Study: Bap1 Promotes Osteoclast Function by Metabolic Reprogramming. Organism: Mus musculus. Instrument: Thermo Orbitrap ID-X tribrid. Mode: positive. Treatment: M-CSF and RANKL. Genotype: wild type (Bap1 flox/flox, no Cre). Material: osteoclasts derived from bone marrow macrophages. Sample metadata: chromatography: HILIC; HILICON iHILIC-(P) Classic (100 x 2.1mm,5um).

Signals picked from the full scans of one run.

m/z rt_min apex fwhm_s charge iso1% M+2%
146.118 5.27 2.3e6 5 1 8 -
212.095 5.27 1.6e6 23 1 7 -
337.106 5.27 4.6e5 9 1 13 -
118.086 5.30 2.3e5 9 - - -
290.135 5.33 1.0e6 9 1 11 -
92.037 5.33 6.0e5 21 - - -
333.086 5.36 1.2e6 9 1 11 4
357.250 5.36 6.5e5 11 1 18 -
375.206 5.36 2.5e5 11 1 19 -
144.982 5.39 2.6e5 11 - - -
402.271 5.39 2.5e5 11 1 22 -
388.255 5.39 1.9e5 12 1 15 -
175.108 5.42 2.0e5 7 - - -
365.113 5.48 7.0e5 9 1 10 -
375.235 5.48 3.9e5 12 1 13 -
122.097 5.48 3.0e5 7 - - -
126.022 5.50 3.2e7 10 1 0 5
251.037 5.50 6.4e6 12 1 4 8
501.066 5.50 4.0e6 12 1 9 17
626.081 5.50 2.9e6 10 1 11 18
376.051 5.50 1.7e6 12 1 5 13
127.025 5.50 6.6e5 14 - - -
751.095 5.50 5.7e5 10 1 20 27
108.011 5.50 4.8e5 12 - - -
446.272 5.50 3.7e5 10 1 21 -
876.110 5.50 3.5e5 10 1 30 30
518.093 5.50 2.5e5 12 1 6 19
127.021 5.50 2.2e5 16 - - -
126.025 5.53 3.0e5 14 1 16 -
120.066 5.56 3.4e6 7 1 4 -
102.055 5.56 5.7e5 5 1 3 -
504.285 5.56 2.4e5 10 2 43 -
126.025 5.56 2.4e5 9 - - -
126.020 5.56 2.2e5 17 - - -
126.022 5.59 3.0e7 9 1 0 -
168.077 5.59 6.0e5 5 1 7 -
74.060 5.59 4.1e5 10 - - -
495.110 5.59 2.5e5 9 1 16 -
120.066 5.62 3.1e6 7 1 5 -
214.130 5.62 1.2e6 10 1 9 -
102.055 5.62 4.3e5 5 1 4 -
136.062 5.62 2.5e5 5 - - -
598.100 5.65 5.4e5 7 1 13 -
723.114 5.65 3.8e5 7 1 18 -
258.110 5.65 3.7e5 9 - - -
348.070 5.68 2.4e7 12 1 11 1
695.134 5.68 9.4e5 9 1 21 5
559.158 5.68 5.7e5 12 1 21 3
136.062 5.68 5.1e5 9 1 5 -
92.037 5.68 5.0e5 10 - - -
349.068 5.68 4.1e5 7 - - -
102.128 5.68 2.8e5 10 1 8 -
820.148 5.68 2.1e5 7 1 25 -
497.277 5.73 4.8e5 9 2 59 -
370.052 5.73 2.3e5 10 1 11 -
156.077 5.73 2.0e5 9 - - -
148.060 5.76 1.7e6 7 - - -
132.066 5.76 7.3e5 7 - - -
345.225 5.76 3.1e5 9 1 17 -
144.982 5.76 2.8e5 21 - - -
326.108 5.76 2.1e5 9 - - -
156.077 5.82 5.2e5 21 1 7 -
388.256 5.82 2.9e5 10 1 18 -
110.071 5.82 1.9e5 28 - - -
148.060 5.85 1.2e7 9 1 4 1
308.091 5.85 1.9e6 11 1 10 5
84.044 5.85 1.2e6 12 - - -
132.077 5.88 1.3e8 7 1 0 -
130.050 5.88 2.2e6 9 - - -
102.055 5.88 5.7e5 7 - - -
133.074 5.91 1.5e6 5 1 4 -
104.107 5.91 4.9e5 5 - - -
132.083 5.91 2.7e5 12 - - -
132.071 5.91 2.3e5 12 - - -
132.077 5.94 1.6e8 10 1 0 -
133.080 5.94 7.5e6 14 1 1 -
389.180 5.94 2.3e6 9 1 12 -
114.066 5.94 1.4e6 14 1 3 -
258.108 5.94 1.2e6 14 - - -
263.146 5.94 1.1e6 10 1 9 -
515.213 5.94 9.8e5 9 1 13 -
173.478 5.94 3.3e5 14 - - -
284.107 5.94 3.1e5 9 - - -
258.102 5.94 2.5e5 9 - - -
90.054 5.94 2.3e5 16 - - -
520.249 5.94 2.0e5 7 - - -
130.159 5.94 2.0e5 12 - - -
258.110 5.96 4.4e7 9 1 5 1
90.055 5.96 4.9e6 10 1 2 -
132.080 5.96 1.4e6 14 1 15 42
280.092 5.96 3.8e5 10 - - -
362.084 5.96 3.7e5 10 - - -
132.082 5.96 3.2e5 14 - - -
646.283 5.96 2.3e5 7 - - -
133.074 5.99 1.4e6 14 1 5 -
258.104 5.99 2.5e5 9 - - -
110.027 6.02 9.8e5 12 - - -
129.066 6.05 3.9e5 12 - - -
345.078 6.05 2.2e5 11 - - -
570.325 6.08 2.4e5 9 1 33 -
147.077 6.11 8.5e6 5 1 7 1
134.045 6.11 2.7e6 9 1 2 -
84.045 6.11 7.8e5 11 1 5 -
88.039 6.11 4.2e5 9 - - -
130.050 6.14 7.1e6 9 1 4 -
664.117 6.14 4.2e6 11 1 22 5
133.061 6.14 5.9e5 11 1 4 -
217.130 6.14 2.3e5 11 - - -
101.071 6.14 2.1e5 9 - - -
84.044 6.17 1.2e6 7 1 3 -
144.982 6.17 2.2e5 14 - - -
146.092 6.20 4.5e5 9 - - -
104.071 6.23 8.8e5 5 1 7 -
212.095 6.23 8.3e5 13 - - -
90.055 6.26 3.6e6 7 1 3 -
271.153 6.26 2.2e6 11 2 28 -
541.298 6.26 8.2e5 11 1 25 4
87.044 6.26 5.6e5 11 - - -
391.201 6.26 3.0e5 11 1 19 -
92.037 6.29 5.1e5 23 1 5 -
86.060 6.29 4.0e5 9 1 4 -
184.073 6.32 8.4e6 5 1 5 1
325.043 6.35 1.4e6 11 1 10 1
106.050 6.35 4.1e5 9 - - -
184.073 6.38 8.3e6 18 1 5 1
90.055 6.38 1.1e6 11 - - -
118.061 6.41 5.2e5 5 1 3 -
216.063 6.44 5.0e5 7 - - -
203.114 6.47 3.4e6 5 1 9 1
483.292 6.50 3.5e5 7 1 24 -
185.077 6.50 2.4e5 9 - - -
431.119 6.50 2.3e5 9 - - -
276.155 6.50 1.9e5 7 - - -
216.063 6.53 2.4e6 7 1 5 1
212.095 6.53 1.3e6 18 - - -
175.108 6.53 6.5e5 7 - - -
92.037 6.53 5.3e5 16 - - -
102.128 6.53 3.2e5 29 - - -
428.261 6.53 2.2e5 9 1 20 -
88.112 6.53 2.2e5 22 - - -
279.150 6.56 2.5e5 7 2 27 -
92.037 6.65 4.4e5 20 - - -
102.128 6.71 4.8e5 16 1 5 -
132.077 6.74 7.6e5 18 - - -
608.089 6.77 5.6e5 9 1 19 5
212.043 6.77 3.2e5 5 - - -
142.026 6.84 1.1e6 13 1 2 -
258.110 6.87 2.1e5 19 - - -
212.095 6.90 9.2e5 32 1 7 5
615.155 6.90 8.9e5 9 1 21 4
88.112 6.90 2.0e5 11 - - -
324.059 6.96 1.0e6 11 1 9 1
122.096 6.96 4.2e5 11 - - -
112.051 6.96 3.0e5 9 1 3 -
218.150 7.02 1.9e5 11 1 9 -
144.982 7.05 3.4e5 9 - - -
144.982 7.12 3.8e5 11 - - -
432.220 7.12 3.6e5 9 1 15 -
106.086 7.18 5.0e5 8 1 4 -
218.125 7.21 2.7e5 9 1 6 -
447.068 7.24 2.7e5 9 1 11 -
102.128 7.24 2.3e5 13 - - -
88.112 7.24 2.2e5 15 - - -
144.982 7.27 3.8e5 21 - - -
584.089 7.40 6.2e5 11 1 15 4
405.009 7.40 3.9e5 11 1 10 3
399.144 7.40 2.8e5 15 1 14 4
212.095 7.43 7.3e5 15 - - -
364.065 7.46 1.3e6 9 1 10 -
132.077 7.46 2.7e5 19 - - -
276.155 7.49 7.9e5 9 1 10 -
102.128 7.49 3.0e5 13 - - -
212.095 7.53 6.7e5 27 - - -
144.982 7.53 3.2e5 11 - - -
88.112 7.59 2.6e5 9 1 5 -
132.077 7.62 5.1e5 13 - - -
427.095 7.65 8.2e5 9 1 12 8
88.112 7.65 3.2e5 13 1 4 -
98.071 7.90 2.4e5 90 - - -
242.642 7.90 2.2e5 6 2 42 -
122.096 7.94 4.7e5 34 - - -
242.642 7.97 4.5e5 8 2 21 -
144.982 7.97 3.7e5 34 - - -
744.083 7.97 3.0e5 8 1 24 7
138.091 8.03 1.9e5 34 - - -
613.159 8.12 6.1e6 11 1 23 8
307.083 8.12 2.9e5 7 - - -
122.096 8.18 4.6e5 11 - - -
353.211 8.18 2.5e5 15 2 32 -
176.971 8.18 2.3e5 7 - - -
186.160 8.21 4.0e5 6 1 10 -
122.096 8.24 4.7e5 17 - - -
709.935 8.27 1.9e5 11 - - -
710.078 8.27 1.9e5 9 - - -
144.982 8.34 3.1e5 28 - - -
104.107 8.40 4.7e6 6 1 6 -
712.220 8.43 2.0e5 11 - - -
104.107 8.49 1.8e7 9 1 8 -
92.037 8.49 3.7e5 51 - - -
104.107 8.53 2.2e7 9 1 7 -
